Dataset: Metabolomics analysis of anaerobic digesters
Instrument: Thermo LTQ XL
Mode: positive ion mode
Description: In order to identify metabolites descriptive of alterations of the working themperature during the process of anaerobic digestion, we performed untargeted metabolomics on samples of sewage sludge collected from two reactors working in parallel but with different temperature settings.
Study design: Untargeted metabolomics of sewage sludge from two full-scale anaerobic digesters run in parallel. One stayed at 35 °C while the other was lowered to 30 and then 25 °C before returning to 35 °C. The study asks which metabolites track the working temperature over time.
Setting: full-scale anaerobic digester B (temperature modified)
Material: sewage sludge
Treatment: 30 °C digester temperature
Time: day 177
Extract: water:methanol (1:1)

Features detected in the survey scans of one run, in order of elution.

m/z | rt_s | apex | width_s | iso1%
398.002 | 1080 | 9.0e3 | 15 | -
164.106 | 1081 | 7.7e4 | 4 | -
222.004 | 1081 | 2.9e4 | 15 | -
158.985 | 1081 | 2.3e4 | 13 | -
286.106 | 1081 | 1.6e4 | 29 | -
286.107 | 1081 | 1.5e4 | 23 | -
546.399 | 1081 | 1.2e4 | 37 | -
241.528 | 1081 | 1.1e4 | 11 | -
261.131 | 1081 | 9.4e3 | 7 | -
524.305 | 1081 | 8.4e3 | 4 | -
194.611 | 1081 | 8.2e3 | 56 | -
200.042 | 1081 | 1.5e4 | 9 | -
325.072 | 1082 | 1.9e4 | 6 | -
104.992 | 1082 | 1.2e4 | 25 | -
131.162 | 1082 | 1.1e4 | 11 | -
198.950 | 1082 | 1.0e4 | 50 | -
163.132 | 1082 | 8.8e3 | 26 | -
256.951 | 1084 | 8.5e3 | 17 | -
59.062 | 1084 | 7.9e3 | 8 | -
140.001 | 1086 | 3.5e5 | 5 | -
287.116 | 1086 | 9.9e4 | 21 | -
81.987 | 1086 | 3.5e4 | 10 | -
411.321 | 1086 | 9.9e3 | 30 | -
202.027 | 1087 | 1.1e4 | 15 | -
370.295 | 1088 | 2.0e4 | 17 | -
164.103 | 1089 | 2.3e4 | 17 | -
164.099 | 1089 | 1.4e4 | 7 | -
289.113 | 1089 | 7.8e3 | 5 | -
286.119 | 1091 | 3.0e4 | 8 | -
321.957 | 1091 | 1.0e4 | 6 | -
182.947 | 1091 | 9.0e3 | 9 | -
406.202 | 1091 | 8.3e3 | 11 | -
459.351 | 1091 | 7.8e3 | 10 | -
166.114 | 1092 | 1.3e4 | 11 | -
87.091 | 1092 | 1.2e4 | 6 | -
286.108 | 1093 | 1.4e4 | 11 | -
302.305 | 1093 | 8.7e3 | 25 | -
309.099 | 1093 | 8.3e3 | 8 | -
200.027 | 1094 | 1.9e4 | 11 | -
168.122 | 1094 | 9.9e3 | 15 | -
